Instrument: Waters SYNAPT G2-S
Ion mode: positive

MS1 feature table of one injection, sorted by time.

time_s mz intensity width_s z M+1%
308 436.7418 1.3e3 22 - -
308 506.2582 1.2e3 33 - -
308 587.2854 1.0e3 80 - -
308 569.2818 8.1e2 42 - -
308 462.2486 7.2e2 17 - -
313 554.2912 1.7e3 25 - -
313 475.1234 1.5e3 42 - -
313 129.1024 1.4e3 198 - -
313 575.2720 1.2e3 50 - -
313 361.1411 1.1e3 45 - -
313 690.3202 9.3e2 47 - -
313 213.1227 7.8e2 26 - -
317 536.2846 3.3e3 38 - -
317 555.2899 1.6e3 38 - -
317 225.1092 1.5e3 63 - -
317 632.2946 1.3e3 47 - -
317 619.2718 1.1e3 22 - -
317 668.3192 1.1e3 42 - -
322 593.2927 2.0e3 26 - -
322 599.6121 2.0e3 43 - -
322 665.3248 1.5e3 33 - -
322 682.7666 1.4e3 59 - -
322 658.3372 1.2e3 42 - -
322 445.2411 1.1e3 50 - -
322 522.2658 1.0e3 102 - -
322 618.3015 9.4e2 51 - -
326 829.4269 3.7e3 16 - -
326 659.3327 3.3e3 12 - -
326 553.2576 2.7e3 21 - -
326 498.2548 2.6e3 21 - -
326 567.2847 2.0e3 68 - -
326 577.2921 1.9e3 51 - -
326 839.5260 1.6e3 96 - -
326 597.3129 1.5e3 37 - -
326 646.2907 1.5e3 54 - -
326 563.2892 1.4e3 55 - -
326 459.2360 1.2e3 42 - -
326 465.2521 1.1e3 42 - -
326 544.2704 1.1e3 50 - -
329 530.7699 6.3e3 12 2 48
329 708.3515 6.3e3 12 - -
329 475.2520 4.4e3 25 - -
329 708.1034 4.0e3 12 - -
329 487.2518 3.0e3 35 1 41
329 246.1229 2.3e3 21 - -
329 528.7633 2.0e3 21 - -
329 839.2745 1.9e3 80 - -
329 526.2684 1.7e3 45 - -
329 191.9398 1.6e3 244 - -
329 568.2920 1.6e3 35 - -
329 486.2481 1.5e3 38 - -
329 383.2269 1.3e3 100 - -
329 552.2714 1.1e3 46 - -
329 688.3522 1.1e3 30 - -
329 661.2961 9.7e2 38 - -
334 120.0810 6.0e3 17 - -
334 321.9779 4.2e3 17 - -
334 198.0581 4.0e3 17 - -
334 582.3030 2.7e3 21 - -
334 599.9439 2.2e3 47 - -
334 839.1489 2.1e3 71 - -
334 601.3327 1.5e3 59 - -
334 633.3011 1.5e3 50 - -
334 723.3651 1.4e3 17 - -
334 640.3215 1.2e3 35 - -
334 615.3119 1.0e3 50 - -
334 689.2952 9.3e2 38 - -
338 551.3011 5.2e3 17 - -
338 441.2168 1.4e3 54 - -
338 696.3450 1.2e3 38 - -
338 600.3000 1.2e3 30 - -
338 542.2588 1.1e3 30 - -
338 498.2452 8.0e2 30 - -
343 540.2781 6.8e3 17 2 69
343 541.2657 6.5e3 17 - -
343 581.2963 3.4e3 33 - -
343 425.2266 3.0e3 21 - -
343 827.4083 1.7e3 38 - -
343 604.2872 1.7e3 30 1 52
343 551.2683 1.7e3 21 - -
343 839.3986 1.6e3 101 - -
343 839.7735 1.4e3 50 - -
343 468.2789 1.4e3 26 - -
343 839.0285 1.2e3 38 - -
346 492.1444 6.7e3 17 - -
346 588.2834 1.7e3 80 - -
346 195.9119 1.7e3 248 - -
346 490.2307 9.6e2 26 - -
346 476.2618 9.5e2 38 - -
346 648.3032 9.1e2 80 - -
346 100.9572 8.4e2 35 - -
351 520.2815 8.3e3 12 - -
351 494.0154 7.2e3 17 - -
351 493.7636 6.4e3 21 2 68
351 316.1741 5.3e3 16 - -
351 658.3458 3.1e3 21 - -
351 590.3066 2.6e3 25 - -
351 662.3315 1.9e3 17 - -
351 625.2931 1.7e3 38 - -
351 525.2673 1.7e3 59 - -
351 648.3133 1.7e3 47 - -
351 137.9877 1.6e3 251 - -
351 561.2858 1.6e3 50 - -
351 550.2942 1.3e3 68 - -
351 585.3000 1.3e3 47 - -
351 569.2956 1.2e3 59 - -
355 511.2649 8.1e3 30 2 81
355 405.8124 6.0e3 25 - -
355 658.8351 4.7e3 25 - -
355 681.6848 3.9e3 25 - -
355 406.0123 3.5e3 25 - -
355 561.2775 2.1e3 30 - -
355 665.3449 1.7e3 35 - -
355 639.3172 1.1e3 33 - -
355 666.3090 1.0e3 26 - -
355 490.2536 9.2e2 30 - -
355 802.3702 8.7e2 25 - -
359 571.2716 5.7e3 21 - -
359 603.4497 5.2e3 38 - -
359 830.1250 4.0e3 30 - -
359 603.2474 3.9e3 42 - -
359 839.0715 3.8e3 25 1 68
359 594.2538 3.3e3 16 - -
359 824.1071 3.2e3 25 - -
359 477.0475 2.9e3 25 - -
359 527.5870 2.7e3 26 3 71
359 754.3086 2.5e3 47 - -
359 420.0394 2.5e3 25 - -
359 604.0503 2.3e3 43 - -
359 412.5578 2.0e3 25 - -
359 471.2243 1.9e3 30 - -
359 578.2812 1.8e3 45 - -
359 529.2712 1.6e3 21 - -
359 516.2774 1.4e3 50 - -
359 753.8082 1.3e3 43 - -
359 655.3131 1.1e3 30 - -
359 494.2416 1.0e3 21 - -
364 700.2689 5.3e3 25 - -
364 645.2979 1.5e3 50 - -
367 472.2356 3.3e3 17 - -
367 692.3326 1.6e3 38 - -
367 686.3380 1.4e3 59 - -
367 583.3034 1.3e3 42 - -
367 682.3466 1.2e3 50 - -
372 684.6742 8.3e3 22 3 117
372 530.2713 6.2e3 30 - -
372 461.0807 4.7e3 12 - -
372 440.1025 3.9e3 33 - -
372 494.2622 3.7e3 25 - -
372 832.4032 2.2e3 25 - -
372 263.1381 1.9e3 59 - -
372 824.1126 1.5e3 21 - -
372 567.2730 1.5e3 92 - -
372 668.2981 1.4e3 22 - -
372 214.9172 1.1e3 156 - -
372 759.3765 9.4e2 38 - -
372 508.1041 9.3e2 35 - -
376 573.3109 2.4e3 14 - -
376 586.2832 1.8e3 76 - -
376 683.3310 1.8e3 33 - -
376 268.9096 1.3e3 174 - -
376 643.2868 1.3e3 68 - -
376 827.3934 1.2e3 42 - -
376 547.2874 1.1e3 25 - -
376 625.3022 1.1e3 33 - -
381 744.3666 3.0e3 38 - -
381 582.3021 2.7e3 12 - -
381 709.3495 1.8e3 59 - -
381 676.6977 1.7e3 30 - -
381 598.2874 1.4e3 33 - -
385 177.1123 7.4e3 21 - -
385 344.2268 7.3e3 12 - -
385 365.1561 7.3e3 12 - -
385 533.2821 1.5e3 63 - -
385 510.2662 1.4e3 33 - -
385 622.3106 1.4e3 30 - -
385 519.2087 1.2e3 30 - -
385 208.9434 1.2e3 239 - -
385 598.3262 9.8e2 38 - -
385 220.9339 9.0e2 110 - -
388 727.3741 7.5e3 43 - -
388 215.1251 5.9e3 35 - -
388 511.2961 4.5e3 26 - -
388 844.5306 1.8e3 50 - -
388 844.3993 1.8e3 102 - -
388 702.3364 1.6e3 30 - -
388 782.0437 1.1e3 16 - -
388 784.3690 8.8e2 21 - -
393 303.1078 4.7e3 52 1 24
393 632.3108 2.9e3 26 - -
393 676.6073 1.3e3 21 - -
393 554.2622 1.3e3 38 - -
393 663.3084 1.1e3 63 - -
393 843.3929 1.0e3 30 - -
393 574.2876 8.6e2 21 - -
397 646.3240 2.6e3 35 - -
397 666.3263 1.4e3 56 - -
397 612.3034 1.3e3 55 - -
402 685.3406 7.6e3 21 - -
402 505.7724 5.6e3 21 2 52
